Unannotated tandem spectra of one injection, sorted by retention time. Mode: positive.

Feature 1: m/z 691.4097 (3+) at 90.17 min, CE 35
357.063 ... 519 / 401.426 ... 129 / 459.165 ... 142 / 511.550 ... 256 / 529.534 ... 936 / 547.559 ... 153 / 603.295 ... 108 / 617.773 ... 128 / 630.447 ... 111 / 631.766 ... 128 / 632.807 ... 116 / 645.296 ... 237 / 672.503 ... 211 / 673.549 ... 999

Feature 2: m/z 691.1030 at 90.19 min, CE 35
361.253 ... 163 / 493.592 ... 131 / 501.757 ... 157 / 507.559 ... 256 / 509.738 ... 139 / 511.160 ... 308 / 518.612 ... 176 / 529.426 ... 999 / 547.540 ... 276 / 632.762 ... 227 / 642.565 ... 136 / 654.423 ... 139 / 672.503 ... 353 / 673.466 ... 510

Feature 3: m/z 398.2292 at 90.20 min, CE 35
202.211 ... 101 / 207.861 ... 58 / 213.103 ... 75 / 265.006 ... 101 / 274.129 ... 85 / 280.693 ... 82 / 298.272 ... 80 / 338.421 ... 58 / 340.157 ... 162 / 362.136 ... 93 / 366.071 ... 118 / 379.383 ... 343 / 380.385 ... 999 / 381.354 ... 180

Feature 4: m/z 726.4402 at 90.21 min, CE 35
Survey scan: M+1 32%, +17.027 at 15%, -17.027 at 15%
312.098 ... 194 / 524.970 ... 163 / 528.284 ... 182 / 529.314 ... 174 / 530.292 ... 548 / 531.697 ... 173 / 564.504 ... 190 / 579.691 ... 154 / 615.937 ... 155 / 672.758 ... 155 / 674.027 ... 172 / 685.530 ... 229 / 708.618 ... 850 / 709.596 ... 999

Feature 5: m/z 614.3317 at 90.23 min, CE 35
224.203 ... 171 / 385.371 ... 183 / 499.332 ... 280 / 513.277 ... 181 / 521.523 ... 197 / 552.839 ... 169 / 555.322 ... 199 / 557.439 ... 168 / 567.706 ... 290 / 569.533 ... 212 / 577.342 ... 178 / 584.212 ... 290 / 595.523 ... 999 / 596.515 ... 850

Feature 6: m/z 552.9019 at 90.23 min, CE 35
293.169 ... 162 / 355.254 ... 162 / 393.387 ... 163 / 411.297 ... 194 / 437.473 ... 142 / 493.318 ... 233 / 495.418 ... 301 / 496.328 ... 149 / 506.586 ... 245 / 507.578 ... 171 / 517.427 ... 156 / 523.523 ... 156 / 534.352 ... 907 / 535.243 ... 999

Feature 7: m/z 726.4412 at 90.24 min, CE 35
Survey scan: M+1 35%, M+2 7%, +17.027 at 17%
226.807 ... 265 / 471.434 ... 314 / 509.140 ... 261 / 527.489 ... 253 / 529.433 ... 829 / 613.366 ... 244 / 641.217 ... 299 / 656.372 ... 400 / 667.931 ... 387 / 673.725 ... 303 / 681.405 ... 313 / 683.229 ... 233 / 708.917 ... 999 / 709.656 ... 646

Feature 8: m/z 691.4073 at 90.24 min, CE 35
335.335 ... 54 / 357.222 ... 293 / 501.516 ... 69 / 503.718 ... 59 / 511.431 ... 206 / 527.326 ... 107 / 529.490 ... 999 / 547.478 ... 49 / 553.300 ... 51 / 581.079 ... 55 / 655.603 ... 79 / 672.076 ... 79 / 673.055 ... 164 / 673.667 ... 421

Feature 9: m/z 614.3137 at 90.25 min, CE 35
349.299 ... 136 / 413.293 ... 122 / 503.498 ... 155 / 513.343 ... 149 / 539.347 ... 181 / 550.527 ... 128 / 554.539 ... 125 / 567.475 ... 228 / 570.576 ... 315 / 577.661 ... 139 / 595.442 ... 910 / 596.478 ... 999 / 597.549 ... 139 / 605.023 ... 146

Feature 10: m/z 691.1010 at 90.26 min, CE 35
419.298 ... 224 / 420.302 ... 175 / 511.335 ... 314 / 527.373 ... 145 / 528.911 ... 158 / 529.541 ... 999 / 549.910 ... 172 / 617.839 ... 145 / 629.536 ... 141 / 632.398 ... 151 / 646.349 ... 155 / 655.420 ... 319 / 672.448 ... 581 / 673.551 ... 751

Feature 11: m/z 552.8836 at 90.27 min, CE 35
355.293 ... 130 / 372.851 ... 132 / 411.313 ... 226 / 464.490 ... 140 / 493.424 ... 313 / 495.231 ... 121 / 496.362 ... 258 / 509.408 ... 198 / 516.586 ... 127 / 517.375 ... 213 / 521.390 ... 124 / 525.253 ... 149 / 534.428 ... 959 / 535.267 ... 999

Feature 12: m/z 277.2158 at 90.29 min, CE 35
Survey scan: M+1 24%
107.052 ... 199 / 120.983 ... 355 / 135.095 ... 999 / 149.119 ... 671 / 161.088 ... 210 / 163.116 ... 269 / 175.064 ... 223 / 179.058 ... 935 / 195.164 ... 214 / 221.084 ... 328 / 231.139 ... 213 / 235.225 ... 302 / 241.274 ... 423 / 259.280 ... 900

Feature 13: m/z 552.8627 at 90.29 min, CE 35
355.083 ... 379 / 365.245 ... 67 / 379.694 ... 71 / 411.164 ... 179 / 454.072 ... 70 / 473.553 ... 70 / 491.102 ... 64 / 492.181 ... 106 / 495.403 ... 92 / 496.400 ... 139 / 503.179 ... 93 / 517.348 ... 124 / 534.486 ... 999 / 535.395 ... 705

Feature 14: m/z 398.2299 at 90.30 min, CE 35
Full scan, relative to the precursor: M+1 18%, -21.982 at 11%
216.184 ... 93 / 219.075 ... 129 / 242.281 ... 109 / 265.148 ... 124 / 280.348 ... 155 / 347.202 ... 90 / 350.216 ... 129 / 355.277 ... 122 / 357.016 ... 142 / 363.175 ... 160 / 379.443 ... 383 / 380.357 ... 999 / 381.369 ... 165 / 389.171 ... 146

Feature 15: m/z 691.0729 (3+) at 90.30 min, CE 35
299.157 ... 242 / 325.380 ... 137 / 367.407 ... 169 / 420.032 ... 155 / 511.472 ... 136 / 517.400 ... 162 / 529.446 ... 999 / 547.285 ... 180 / 549.338 ... 123 / 629.501 ... 168 / 632.571 ... 122 / 647.520 ... 201 / 672.526 ... 759 / 673.575 ... 364

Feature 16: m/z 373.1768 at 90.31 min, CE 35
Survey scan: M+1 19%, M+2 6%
157.078 ... 101 / 158.910 ... 151 / 184.060 ... 120 / 227.256 ... 81 / 259.958 ... 70 / 272.960 ... 269 / 279.111 ... 117 / 286.240 ... 85 / 290.361 ... 117 / 291.816 ... 160 / 312.112 ... 437 / 314.271 ... 93 / 328.149 ... 156 / 355.426 ... 999

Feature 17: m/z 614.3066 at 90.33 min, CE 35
319.313 ... 154 / 377.241 ... 148 / 457.769 ... 154 / 468.229 ... 203 / 479.133 ... 263 / 497.719 ... 134 / 511.361 ... 154 / 538.827 ... 132 / 553.551 ... 255 / 568.123 ... 189 / 569.517 ... 174 / 595.505 ... 999 / 596.545 ... 598 / 597.389 ... 317

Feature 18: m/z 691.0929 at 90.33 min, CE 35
313.126 ... 123 / 487.434 ... 115 / 511.382 ... 114 / 527.440 ... 206 / 529.360 ... 999 / 557.499 ... 129 / 601.582 ... 132 / 619.467 ... 127 / 631.404 ... 119 / 644.620 ... 122 / 655.559 ... 173 / 658.422 ... 249 / 672.249 ... 434 / 673.247 ... 489

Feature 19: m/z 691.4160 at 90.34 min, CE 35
349.103 ... 201 / 353.302 ... 169 / 357.151 ... 606 / 501.310 ... 191 / 505.204 ... 236 / 507.316 ... 146 / 511.490 ... 258 / 529.462 ... 999 / 587.317 ... 143 / 633.681 ... 218 / 658.499 ... 160 / 672.798 ... 415 / 673.537 ... 986 / 674.587 ... 141

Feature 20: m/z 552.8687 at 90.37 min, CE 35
347.158 ... 134 / 355.105 ... 236 / 411.238 ... 157 / 436.363 ... 95 / 450.452 ... 117 / 477.192 ... 217 / 492.461 ... 94 / 494.428 ... 110 / 495.716 ... 165 / 496.416 ... 261 / 507.411 ... 99 / 517.376 ... 185 / 534.467 ... 999 / 535.299 ... 735

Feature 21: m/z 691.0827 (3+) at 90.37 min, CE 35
241.172 ... 92 / 357.253 ... 421 / 365.380 ... 117 / 391.522 ... 107 / 437.547 ... 134 / 503.382 ... 111 / 511.445 ... 271 / 529.370 ... 999 / 534.212 ... 93 / 547.474 ... 161 / 655.481 ... 185 / 672.536 ... 346 / 673.492 ... 514 / 692.665 ... 109

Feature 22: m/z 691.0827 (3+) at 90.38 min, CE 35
379.250 ... 268 / 420.321 ... 270 / 511.364 ... 230 / 519.472 ... 466 / 520.407 ... 229 / 528.975 ... 431 / 529.655 ... 715 / 547.410 ... 325 / 622.948 ... 182 / 631.252 ... 350 / 645.409 ... 203 / 647.632 ... 197 / 672.486 ... 846 / 673.447 ... 999

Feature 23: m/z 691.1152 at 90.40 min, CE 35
402.209 ... 186 / 409.413 ... 219 / 419.484 ... 241 / 469.396 ... 169 / 509.217 ... 172 / 511.301 ... 354 / 529.471 ... 543 / 558.300 ... 175 / 613.703 ... 205 / 634.273 ... 243 / 654.549 ... 206 / 655.573 ... 319 / 672.595 ... 897 / 673.741 ... 999

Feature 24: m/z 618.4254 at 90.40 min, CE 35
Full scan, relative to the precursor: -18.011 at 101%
221.034 ... 145 / 235.179 ... 114 / 243.163 ... 105 / 391.155 ... 133 / 477.513 ... 154 / 519.408 ... 93 / 525.483 ... 151 / 551.265 ... 124 / 557.499 ... 95 / 581.422 ... 172 / 582.556 ... 257 / 599.450 ... 602 / 600.438 ... 999 / 601.828 ... 113

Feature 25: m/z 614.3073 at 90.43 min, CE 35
287.248 ... 348 / 321.190 ... 187 / 397.240 ... 185 / 462.913 ... 240 / 507.380 ... 177 / 539.191 ... 251 / 539.863 ... 182 / 553.327 ... 166 / 569.484 ... 289 / 577.692 ... 329 / 581.328 ... 224 / 595.446 ... 999 / 596.449 ... 530 / 597.451 ... 182

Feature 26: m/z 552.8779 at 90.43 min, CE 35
355.126 ... 269 / 365.241 ... 94 / 385.454 ... 125 / 397.191 ... 171 / 411.431 ... 139 / 451.407 ... 113 / 495.450 ... 127 / 496.529 ... 123 / 506.514 ... 108 / 507.269 ... 156 / 516.664 ... 145 / 517.388 ... 195 / 534.347 ... 999 / 535.319 ... 500

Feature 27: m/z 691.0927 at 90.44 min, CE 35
288.341 ... 134 / 409.279 ... 130 / 420.177 ... 225 / 455.504 ... 109 / 491.386 ... 175 / 528.198 ... 110 / 529.481 ... 999 / 559.404 ... 147 / 631.735 ... 143 / 645.193 ... 183 / 646.346 ... 305 / 654.344 ... 272 / 672.349 ... 539 / 673.475 ... 924

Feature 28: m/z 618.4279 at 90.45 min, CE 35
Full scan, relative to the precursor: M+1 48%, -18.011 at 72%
286.265 ... 129 / 317.234 ... 119 / 372.208 ... 115 / 405.207 ... 198 / 423.335 ... 189 / 477.421 ... 165 / 505.298 ... 150 / 525.438 ... 341 / 537.445 ... 117 / 543.445 ... 133 / 544.320 ... 130 / 572.330 ... 116 / 599.513 ... 999 / 600.485 ... 959

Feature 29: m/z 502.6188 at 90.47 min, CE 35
291.144 ... 213 / 336.254 ... 127 / 340.077 ... 129 / 359.177 ... 203 / 421.467 ... 188 / 428.158 ... 157 / 456.400 ... 213 / 458.417 ... 129 / 461.656 ... 177 / 470.354 ... 253 / 471.470 ... 340 / 473.471 ... 139 / 484.307 ... 857 / 485.212 ... 999

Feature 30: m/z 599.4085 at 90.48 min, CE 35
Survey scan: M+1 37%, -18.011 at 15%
221.139 ... 168 / 222.130 ... 95 / 262.052 ... 412 / 311.366 ... 93 / 392.225 ... 108 / 443.263 ... 116 / 491.223 ... 89 / 503.436 ... 87 / 507.618 ... 314 / 508.445 ... 407 / 509.450 ... 289 / 541.413 ... 104 / 582.542 ... 999 / 583.389 ... 744

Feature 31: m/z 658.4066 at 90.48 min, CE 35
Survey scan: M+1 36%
306.343 ... 21 / 378.204 ... 17 / 390.334 ... 17 / 499.561 ... 16 / 517.415 ... 999 / 560.497 ... 36 / 594.285 ... 18 / 599.797 ... 26 / 614.604 ... 17 / 615.564 ... 19 / 623.531 ... 16 / 626.112 ... 33 / 639.912 ... 76 / 640.533 ... 730

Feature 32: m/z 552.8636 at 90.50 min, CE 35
294.839 ... 125 / 347.228 ... 148 / 355.025 ... 171 / 373.233 ... 199 / 381.302 ... 138 / 411.332 ... 254 / 477.251 ... 421 / 495.417 ... 132 / 496.430 ... 292 / 516.465 ... 137 / 517.330 ... 138 / 525.231 ... 165 / 534.335 ... 999 / 535.365 ... 520

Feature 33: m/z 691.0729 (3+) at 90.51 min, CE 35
271.001 ... 177 / 335.250 ... 153 / 420.357 ... 188 / 452.901 ... 160 / 501.449 ... 170 / 511.365 ... 232 / 529.322 ... 999 / 543.363 ... 194 / 560.235 ... 149 / 631.664 ... 176 / 646.203 ... 186 / 655.338 ... 160 / 672.592 ... 785 / 673.621 ... 806

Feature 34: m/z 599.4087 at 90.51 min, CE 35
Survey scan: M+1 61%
221.119 ... 357 / 237.105 ... 62 / 363.249 ... 50 / 391.249 ... 83 / 401.403 ... 75 / 427.261 ... 51 / 441.445 ... 58 / 487.392 ... 48 / 489.461 ... 57 / 507.394 ... 999 / 555.429 ... 48 / 563.326 ... 184 / 580.816 ... 279 / 581.498 ... 630

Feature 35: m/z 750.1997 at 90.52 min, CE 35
499.226 ... 173 / 530.570 ... 181 / 538.969 ... 153 / 588.408 ... 580 / 611.351 ... 167 / 615.268 ... 219 / 622.427 ... 125 / 680.843 ... 202 / 692.419 ... 207 / 704.465 ... 238 / 706.467 ... 257 / 713.652 ... 135 / 731.556 ... 999 / 732.589 ... 224

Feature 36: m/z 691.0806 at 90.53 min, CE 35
283.164 ... 141 / 420.274 ... 183 / 476.069 ... 127 / 493.361 ... 163 / 511.400 ... 299 / 528.838 ... 208 / 529.451 ... 999 / 541.369 ... 118 / 591.465 ... 119 / 645.303 ... 150 / 647.565 ... 146 / 655.785 ... 187 / 672.429 ... 586 / 673.428 ... 852

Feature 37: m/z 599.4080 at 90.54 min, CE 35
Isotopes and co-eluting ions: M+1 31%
209.155 ... 74 / 221.096 ... 247 / 299.188 ... 94 / 325.380 ... 77 / 365.296 ... 79 / 391.316 ... 90 / 427.378 ... 55 / 441.295 ... 83 / 493.442 ... 55 / 507.507 ... 999 / 541.351 ... 74 / 563.430 ... 141 / 580.534 ... 88 / 581.514 ... 806

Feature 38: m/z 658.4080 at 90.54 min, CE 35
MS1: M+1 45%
337.263 ... 14 / 378.282 ... 17 / 485.481 ... 12 / 499.478 ... 11 / 517.491 ... 999 / 560.725 ... 32 / 600.451 ... 16 / 610.408 ... 10 / 615.517 ... 13 / 626.342 ... 25 / 640.505 ... 845

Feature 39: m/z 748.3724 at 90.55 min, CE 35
496.684 ... 288 / 497.401 ... 511 / 507.439 ... 567 / 529.008 ... 418 / 560.829 ... 299 / 674.997 ... 400 / 679.790 ... 387 / 687.584 ... 266 / 701.428 ... 239 / 703.789 ... 565 / 712.546 ... 243 / 729.479 ... 999 / 730.293 ... 603 / 730.933 ... 391

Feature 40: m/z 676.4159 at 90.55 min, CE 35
253.091 ... 175 / 331.285 ... 162 / 432.650 ... 173 / 525.417 ... 192 / 555.449 ... 363 / 556.848 ... 161 / 588.465 ... 165 / 630.399 ... 198 / 633.428 ... 163 / 641.379 ... 175 / 653.154 ... 188 / 657.569 ... 429 / 658.402 ... 999 / 659.569 ... 401

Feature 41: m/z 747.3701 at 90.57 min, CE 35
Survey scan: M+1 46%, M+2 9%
453.371 ... 298 / 497.311 ... 395 / 500.653 ... 615 / 507.421 ... 986 / 519.532 ... 519 / 598.400 ... 274 / 673.596 ... 425 / 674.427 ... 314 / 680.419 ... 719 / 688.042 ... 301 / 689.194 ... 440 / 699.287 ... 440 / 729.564 ... 999 / 730.585 ... 394

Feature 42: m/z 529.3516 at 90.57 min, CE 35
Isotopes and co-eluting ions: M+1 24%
215.091 ... 41 / 223.178 ... 248 / 227.090 ... 53 / 279.206 ... 44 / 281.193 ... 43 / 307.198 ... 43 / 317.315 ... 40 / 401.427 ... 56 / 409.278 ... 54 / 419.478 ... 135 / 437.382 ... 178 / 455.490 ... 134 / 493.393 ... 74 / 511.343 ... 999

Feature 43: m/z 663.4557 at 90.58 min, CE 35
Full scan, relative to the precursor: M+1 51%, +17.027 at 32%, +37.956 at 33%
413.195 ... 22 / 444.230 ... 19 / 491.463 ... 120 / 493.415 ... 16 / 495.436 ... 53 / 519.390 ... 21 / 521.604 ... 24 / 551.368 ... 469 / 554.518 ... 25 / 565.526 ... 17 / 603.369 ... 16 / 605.713 ... 26 / 607.313 ... 999 / 645.585 ... 141

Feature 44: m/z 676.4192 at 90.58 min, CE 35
336.157 ... 189 / 392.175 ... 188 / 509.405 ... 203 / 535.471 ... 598 / 564.668 ... 290 / 575.514 ... 181 / 578.337 ... 193 / 590.563 ... 206 / 614.003 ... 275 / 616.329 ... 271 / 618.676 ... 221 / 629.645 ... 208 / 657.614 ... 537 / 658.438 ... 999

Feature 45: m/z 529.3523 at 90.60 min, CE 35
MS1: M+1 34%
223.185 ... 263 / 297.237 ... 45 / 301.159 ... 46 / 363.338 ... 36 / 401.290 ... 95 / 419.451 ... 178 / 437.407 ... 149 / 455.358 ... 137 / 459.415 ... 44 / 483.437 ... 52 / 485.498 ... 48 / 493.439 ... 92 / 501.313 ... 51 / 511.360 ... 999

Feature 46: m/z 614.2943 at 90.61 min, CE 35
305.147 ... 145 / 411.351 ... 145 / 420.218 ... 168 / 455.418 ... 138 / 550.978 ... 144 / 555.364 ... 139 / 577.458 ... 159 / 578.554 ... 240 / 581.304 ... 157 / 581.940 ... 211 / 584.426 ... 207 / 595.440 ... 999 / 596.604 ... 903 / 597.541 ... 181

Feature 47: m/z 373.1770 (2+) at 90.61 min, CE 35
219.388 ... 100 / 262.129 ... 101 / 273.205 ... 116 / 283.223 ... 133 / 297.215 ... 116 / 312.307 ... 168 / 326.189 ... 210 / 327.102 ... 103 / 329.125 ... 155 / 330.187 ... 109 / 331.290 ... 107 / 354.319 ... 999 / 355.219 ... 747 / 363.328 ... 127

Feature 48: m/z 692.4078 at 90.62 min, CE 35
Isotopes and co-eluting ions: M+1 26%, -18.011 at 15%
302.312 ... 70 / 357.331 ... 65 / 418.891 ... 78 / 458.427 ... 62 / 461.384 ... 56 / 474.475 ... 60 / 511.470 ... 191 / 512.556 ... 151 / 529.437 ... 999 / 530.430 ... 694 / 655.507 ... 136 / 656.629 ... 102 / 673.570 ... 424 / 674.593 ... 460

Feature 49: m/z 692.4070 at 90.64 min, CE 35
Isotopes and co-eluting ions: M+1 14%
352.183 ... 113 / 401.452 ... 118 / 419.364 ... 117 / 441.340 ... 141 / 455.449 ... 106 / 511.369 ... 330 / 512.399 ... 238 / 529.304 ... 999 / 530.465 ... 659 / 619.433 ... 93 / 655.474 ... 104 / 656.541 ... 182 / 673.518 ... 560 / 674.484 ... 752

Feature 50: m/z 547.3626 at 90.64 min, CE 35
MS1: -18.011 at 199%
205.064 ... 35 / 279.346 ... 46 / 297.142 ... 32 / 339.270 ... 39 / 341.186 ... 37 / 389.335 ... 31 / 396.968 ... 36 / 409.440 ... 30 / 437.412 ... 30 / 455.530 ... 66 / 473.428 ... 56 / 503.427 ... 36 / 511.367 ... 135 / 529.359 ... 999

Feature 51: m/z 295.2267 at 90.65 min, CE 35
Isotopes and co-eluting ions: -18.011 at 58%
151.173 ... 23 / 161.149 ... 19 / 179.119 ... 36 / 195.048 ... 16 / 219.210 ... 11 / 235.092 ... 12 / 237.220 ... 25 / 239.104 ... 17 / 241.258 ... 38 / 249.252 ... 22 / 253.194 ... 18 / 259.308 ... 41 / 267.186 ... 31 / 277.196 ... 999

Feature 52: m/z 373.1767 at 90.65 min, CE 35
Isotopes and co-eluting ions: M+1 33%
216.191 ... 132 / 259.103 ... 173 / 263.176 ... 139 / 280.321 ... 164 / 283.304 ... 251 / 310.780 ... 142 / 325.312 ... 183 / 326.205 ... 639 / 327.207 ... 338 / 331.167 ... 187 / 337.094 ... 231 / 345.305 ... 270 / 355.362 ... 999 / 358.362 ... 151

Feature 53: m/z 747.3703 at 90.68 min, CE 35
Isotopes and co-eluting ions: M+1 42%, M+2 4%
493.290 ... 165 / 497.193 ... 392 / 507.383 ... 999 / 519.415 ... 297 / 547.286 ... 175 / 679.567 ... 456 / 700.864 ... 366 / 701.498 ... 142 / 702.486 ... 145 / 710.887 ... 255 / 715.589 ... 194 / 718.541 ... 145 / 728.621 ... 754 / 729.580 ... 679

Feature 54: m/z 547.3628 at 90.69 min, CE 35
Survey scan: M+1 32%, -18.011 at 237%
223.052 ... 46 / 297.312 ... 52 / 329.083 ... 47 / 366.951 ... 59 / 401.335 ... 50 / 437.473 ... 66 / 455.473 ... 103 / 457.392 ... 44 / 473.455 ... 57 / 487.475 ... 56 / 501.437 ... 73 / 511.412 ... 141 / 528.863 ... 276 / 529.464 ... 999

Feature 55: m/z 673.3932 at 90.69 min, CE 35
367.280 ... 110 / 384.959 ... 122 / 501.447 ... 151 / 511.539 ... 471 / 529.451 ... 351 / 587.222 ... 204 / 613.564 ... 129 / 614.730 ... 194 / 619.614 ... 175 / 629.254 ... 197 / 637.458 ... 213 / 654.882 ... 543 / 655.548 ... 999 / 656.405 ... 310

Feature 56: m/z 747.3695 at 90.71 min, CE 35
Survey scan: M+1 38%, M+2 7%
311.190 ... 155 / 335.008 ... 142 / 453.267 ... 169 / 493.033 ... 235 / 497.384 ... 580 / 507.229 ... 999 / 519.612 ... 295 / 548.980 ... 190 / 591.374 ... 207 / 679.396 ... 815 / 701.483 ... 184 / 715.696 ... 151 / 728.632 ... 352 / 729.629 ... 468

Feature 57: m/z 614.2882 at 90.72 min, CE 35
282.192 ... 119 / 331.252 ... 136 / 387.370 ... 140 / 433.384 ... 142 / 457.381 ... 126 / 470.560 ... 136 / 503.553 ... 152 / 525.574 ... 181 / 541.330 ... 163 / 555.741 ... 186 / 567.664 ... 199 / 577.599 ... 160 / 595.442 ... 999 / 596.365 ... 691

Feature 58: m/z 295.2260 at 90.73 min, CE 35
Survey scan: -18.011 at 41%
151.050 ... 29 / 161.057 ... 30 / 179.157 ... 45 / 237.273 ... 33 / 249.207 ... 27 / 253.288 ... 17 / 259.242 ... 40 / 277.178 ... 999

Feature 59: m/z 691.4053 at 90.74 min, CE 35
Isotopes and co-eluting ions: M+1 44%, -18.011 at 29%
227.195 ... 57 / 307.165 ... 53 / 381.262 ... 46 / 437.388 ... 53 / 461.292 ... 52 / 501.559 ... 128 / 505.302 ... 50 / 511.448 ... 239 / 519.343 ... 61 / 527.224 ... 63 / 529.492 ... 999 / 655.539 ... 64 / 672.374 ... 129 / 673.404 ... 449

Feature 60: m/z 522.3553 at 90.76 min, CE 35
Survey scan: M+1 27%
183.985 ... 999 / 337.387 ... 18 / 385.173 ... 50 / 504.384 ... 773 / 505.176 ... 24

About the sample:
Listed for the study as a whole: Petroselinum crispum, blank sample
Acquired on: LTQ-FT (Thermo Fisher Scientific)
Run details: treatment: cultivation shelf grown; cultivar: Paramount; tissue: shoot; organism: Petroselinum crispum
Study: LC-MS analysis of parsley
